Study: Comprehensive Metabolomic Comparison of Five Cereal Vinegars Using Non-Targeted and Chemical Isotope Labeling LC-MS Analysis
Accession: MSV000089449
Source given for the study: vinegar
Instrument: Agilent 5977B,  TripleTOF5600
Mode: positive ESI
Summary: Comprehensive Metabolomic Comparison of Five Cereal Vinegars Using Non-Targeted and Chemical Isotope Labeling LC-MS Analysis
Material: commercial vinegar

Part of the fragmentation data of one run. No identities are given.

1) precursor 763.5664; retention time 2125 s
763.564 [9999] / 591.388 [177] / 562.385 [172]

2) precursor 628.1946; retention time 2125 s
516.263 [285] / 516.237 [285] / 445.125 [662] / 445.099 [353] / 429.092 [781] /
429.074 [260] / 404.123 [757] / 371.099 [6332] / 355.070 [9999] / 341.031 [464] /
341.009 [1388] / 324.994 [679] / 297.085 [577] / 285.003 [283] / 281.051 [3344] /
266.999 [3125] / 265.015 [409] / 223.065 [2649] / 207.032 [1506] / 191.004 [347] /
147.063 [660] / 73.049 [660]

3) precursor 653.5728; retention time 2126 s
378.318 [4880] / 371.303 [2417] / 369.307 [2411] / 353.290 [9435] / 351.300 [4703] /
115.089 [9999] / 70.064 [1050]

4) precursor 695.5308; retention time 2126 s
695.532 [9999] / 439.289 [692] / 439.270 [461] / 413.281 [1902] / 413.263 [895]

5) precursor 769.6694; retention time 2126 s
769.662 [9999] / 752.599 [1805]

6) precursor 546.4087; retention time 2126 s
529.378 [3335] / 528.463 [9999] / 59.049 [1114]

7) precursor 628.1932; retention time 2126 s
516.266 [255] / 445.114 [2370] / 429.088 [3142] / 415.254 [687] / 371.107 [2597] /
371.091 [2164] / 371.075 [974] / 355.071 [9999] / 341.025 [1452] / 341.015 [934] /
341.003 [622] / 321.318 [604] / 281.053 [4519] / 266.995 [4397] / 265.030 [1645] /
223.070 [1846] / 223.056 [839] / 207.033 [3313] / 149.042 [411] / 147.066 [1226] /
73.055 [288] / 73.047 [480]

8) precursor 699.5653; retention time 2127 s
699.565 [9999] / 682.559 [207] / 552.522 [558] / 426.321 [735] / 137.067 [1112]

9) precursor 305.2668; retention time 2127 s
213.239 [9999] / 92.060 [5746] / 91.061 [3267] / 58.071 [1304]

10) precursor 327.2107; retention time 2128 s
215.028 [2083] / 215.017 [2776] / 175.010 [1252] / 168.060 [818] / 153.067 [4294] /
152.063 [5836] / 151.051 [2327] / 141.072 [375] / 98.984 [9999] / 80.950 [1420] /
77.037 [1247] / 57.041 [715]

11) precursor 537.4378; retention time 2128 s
504.117 [1938] / 504.095 [517] / 416.055 [1409] / 416.034 [1291] / 415.032 [1759] /
341.004 [213] / 327.974 [834] / 327.959 [2396] / 326.971 [832] / 325.989 [831] /
282.280 [1160] / 282.050 [9999] / 281.044 [4611] / 266.024 [939] / 265.022 [749] /
249.984 [910] / 221.082 [1198] / 207.027 [248] / 147.065 [1605] / 73.047 [640]

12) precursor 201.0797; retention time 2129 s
185.073 [6992] / 168.068 [9999] / 156.079 [9636] / 142.061 [3063]

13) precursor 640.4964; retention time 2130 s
640.488 [4921] / 311.295 [376] / 283.262 [9999] / 282.263 [1468] / 256.278 [682]

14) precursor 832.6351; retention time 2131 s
832.631 [9999] / 829.995 [1012] / 815.606 [1338] / 485.364 [1805] / 355.059 [2372] /
256.823 [563] / 89.057 [331] / 85.101 [216]

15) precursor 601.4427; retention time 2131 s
601.449 [9999] / 601.438 [7141] / 485.341 [2138] / 198.008 [1365]

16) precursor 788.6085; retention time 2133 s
788.606 [9999] / 786.086 [668] / 771.619 [1985] / 771.581 [3706] / 313.319 [1687] /
269.296 [782] / 269.279 [195] / 133.089 [282] / 89.064 [449]

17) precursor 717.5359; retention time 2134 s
717.617 [1434] / 717.581 [1434] / 717.565 [538] / 717.545 [9999] / 717.453 [3227]

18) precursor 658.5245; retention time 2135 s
497.390 [9999] / 497.357 [2676] / 133.084 [277] / 99.113 [359] / 57.074 [544]

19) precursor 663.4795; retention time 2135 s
663.476 [9999] / 607.411 [3549] / 607.370 [532] / 551.318 [2705] / 495.242 [641] /
439.204 [906]

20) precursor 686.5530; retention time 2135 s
537.485 [2010] / 523.487 [2975] / 495.437 [1929] / 431.105 [5400] / 431.083 [4947] /
357.066 [1637] / 356.084 [2453] / 343.025 [6017] / 341.011 [9999] / 283.060 [3645] /
268.001 [1419] / 267.007 [708] / 222.085 [2582] / 221.078 [3866] / 96.924 [853]

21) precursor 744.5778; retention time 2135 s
744.582 [9999] / 727.557 [2654] / 699.570 [694] / 425.324 [1083] / 133.088 [605] /
117.089 [284] / 89.066 [124] / 57.072 [446]

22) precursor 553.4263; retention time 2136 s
553.424 [9999] / 254.821 [405] / 80.949 [685]

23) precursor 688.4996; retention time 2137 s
653.453 [9999] / 483.373 [9110] / 483.344 [2356] / 433.084 [595] / 415.249 [2474] /
415.223 [9428] / 397.237 [3986] / 397.214 [4968] / 356.047 [809] / 245.142 [671] /
227.124 [6977] / 171.101 [1028] / 125.097 [1039]

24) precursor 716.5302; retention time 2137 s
716.526 [9999] / 233.078 [531]

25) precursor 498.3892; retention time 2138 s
58.075 [1441] / 57.073 [9999]

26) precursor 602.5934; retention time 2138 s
602.601 [9999] / 567.361 [497] / 556.509 [1907] / 350.341 [781] / 321.333 [187] /
321.325 [290] / 321.317 [785] / 308.300 [851] / 295.317 [1094] / 295.297 [556] /
219.175 [309] / 196.861 [878]

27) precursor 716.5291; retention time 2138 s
716.526 [9999] / 397.207 [458] / 383.212 [750]

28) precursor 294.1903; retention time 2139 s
266.157 [1487] / 149.024 [4448] / 130.068 [2078] / 92.059 [8957] / 91.057 [9999] /
59.052 [2101]

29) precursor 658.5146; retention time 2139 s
497.382 [9999] / 371.292 [414] / 371.276 [1283]

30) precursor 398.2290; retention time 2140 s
398.231 [9999] / 296.128 [1015] / 149.021 [6835] / 135.082 [1028]

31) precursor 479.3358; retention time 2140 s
433.328 [3598] / 307.193 [9999] / 278.195 [865] / 278.178 [577] / 255.228 [552] /
250.190 [410] / 249.143 [3684] / 235.155 [2917] / 221.154 [514] / 177.126 [230]

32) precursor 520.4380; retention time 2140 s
503.124 [6686] / 282.062 [7508] / 281.071 [9999] / 80.949 [4022] / 69.068 [1238]

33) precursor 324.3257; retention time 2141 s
279.096 [9999] / 201.042 [2551] / 122.998 [912] / 67.058 [1348]

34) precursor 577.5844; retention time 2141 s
577.588 [9999] / 447.312 [4740] / 296.314 [1527] / 282.282 [1282]

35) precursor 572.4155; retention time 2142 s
425.337 [9999] / 425.318 [9589] / 299.148 [4425] / 113.061 [1102] / 85.064 [308] /
67.056 [575]

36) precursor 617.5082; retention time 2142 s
617.512 [9999] / 358.066 [846]

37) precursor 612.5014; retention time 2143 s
595.506 [3176] / 595.468 [5673] / 417.028 [1139] / 401.982 [1492] / 357.320 [1758] /
357.068 [9999] / 356.066 [2983] / 355.079 [1927] / 355.059 [2978] / 340.345 [1030] /
326.968 [1345] / 283.050 [7353] / 281.054 [2026] / 268.994 [2746] / 267.019 [912] /
266.995 [912] / 250.956 [589] / 223.079 [2500] / 221.076 [3181] / 133.086 [858] /
89.063 [2019] / 73.047 [1272]

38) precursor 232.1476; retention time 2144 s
214.111 [9999] / 81.068 [4923] / 80.946 [1230] / 71.051 [1152]

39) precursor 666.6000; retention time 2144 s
666.599 [9999] / 524.364 [316] / 309.281 [2878] / 309.263 [439] / 283.261 [4182] /
174.019 [182]

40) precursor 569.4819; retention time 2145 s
313.331 [1750] / 312.298 [5241] / 311.297 [9303] / 285.299 [4452] / 284.296 [9999] /
284.269 [5000] / 71.088 [556]

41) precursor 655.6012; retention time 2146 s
655.594 [9999] / 637.611 [8573] / 594.529 [414] / 399.376 [1357] / 399.362 [1018] /
356.318 [1603] / 74.059 [438]

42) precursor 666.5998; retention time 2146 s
666.602 [9999] / 648.681 [101] / 648.643 [404] / 309.272 [3549] / 283.260 [4194] /
93.069 [157]

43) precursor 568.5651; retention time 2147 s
568.565 [9999] / 566.751 [89] / 312.330 [509] / 311.296 [1420] / 311.265 [50] /
302.309 [256] / 284.294 [1500] / 283.268 [421] / 57.072 [53]

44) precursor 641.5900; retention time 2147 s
641.581 [9999] / 284.266 [2060] / 283.263 [4497] / 85.102 [99]

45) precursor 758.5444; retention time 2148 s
758.549 [9999] / 504.117 [1272] / 503.129 [775] / 503.102 [2871] / 503.081 [508] /
439.342 [712] / 429.104 [469] / 429.094 [1197] / 415.028 [2077] / 359.017 [2790] /
355.065 [2348] / 341.021 [4382] / 326.955 [3022] / 324.985 [1021] / 295.108 [584] /
281.048 [9657] / 265.024 [922] / 221.079 [3149] / 207.037 [652] / 207.024 [1011] /
147.067 [1566] / 73.048 [387]

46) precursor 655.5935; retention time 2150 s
655.593 [9999] / 637.599 [5878] / 399.360 [3383] / 399.341 [2114] / 356.314 [3994] /
338.314 [389] / 283.264 [3027] / 100.075 [635]

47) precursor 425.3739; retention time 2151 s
365.198 [9999] / 67.055 [1071]

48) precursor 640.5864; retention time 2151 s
640.589 [9267] / 283.264 [9999]

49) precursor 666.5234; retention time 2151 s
666.527 [8036] / 309.287 [6715] / 309.268 [4479] / 283.262 [9999] / 283.237 [476]

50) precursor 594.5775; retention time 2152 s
577.471 [3055] / 338.348 [9999] / 338.334 [7249] / 310.335 [5602] / 283.276 [2141] /
283.257 [3319] / 283.244 [3319] / 264.265 [4133] / 82.946 [2317]

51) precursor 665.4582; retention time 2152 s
663.365 [2736] / 553.331 [9999] / 464.359 [4581] / 393.264 [8428] / 383.305 [6240]

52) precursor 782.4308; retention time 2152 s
666.520 [3101] / 608.573 [8888] / 546.639 [5619] / 432.684 [9999] / 430.710 [2493] /
372.732 [4639] / 258.819 [3867] / 256.834 [3850] / 256.816 [3850] / 254.826 [5753] /
200.857 [3406] / 196.858 [1686]

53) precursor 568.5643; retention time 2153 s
568.562 [9999] / 339.344 [53] / 339.313 [53] / 330.351 [70] / 312.324 [940] /
312.309 [154] / 311.294 [1575] / 302.317 [67] / 302.298 [84] / 284.289 [2106] /
283.263 [892] / 102.089 [68] / 88.079 [109] / 57.075 [58]

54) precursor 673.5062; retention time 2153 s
655.525 [2518] / 510.452 [9999] / 375.238 [953] / 137.072 [1152]

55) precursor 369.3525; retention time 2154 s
324.330 [9999] / 243.069 [2164] / 95.080 [677] / 60.082 [538]

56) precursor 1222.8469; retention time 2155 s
1222.836 [9999] / 785.361 [208]

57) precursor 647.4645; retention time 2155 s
441.309 [7748] / 441.281 [9999] / 235.053 [5472] / 147.115 [7216]

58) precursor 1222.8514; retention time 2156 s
1222.918 [1544] / 1222.852 [9999] / 1222.764 [1158] / 1222.699 [386]

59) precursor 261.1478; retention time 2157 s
176.032 [3018] / 149.023 [9999] / 134.975 [2644] / 107.048 [1177] / 93.070 [1097]

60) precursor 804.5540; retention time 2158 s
414.272 [9999] / 413.271 [9423] / 302.152 [361] / 301.129 [600]
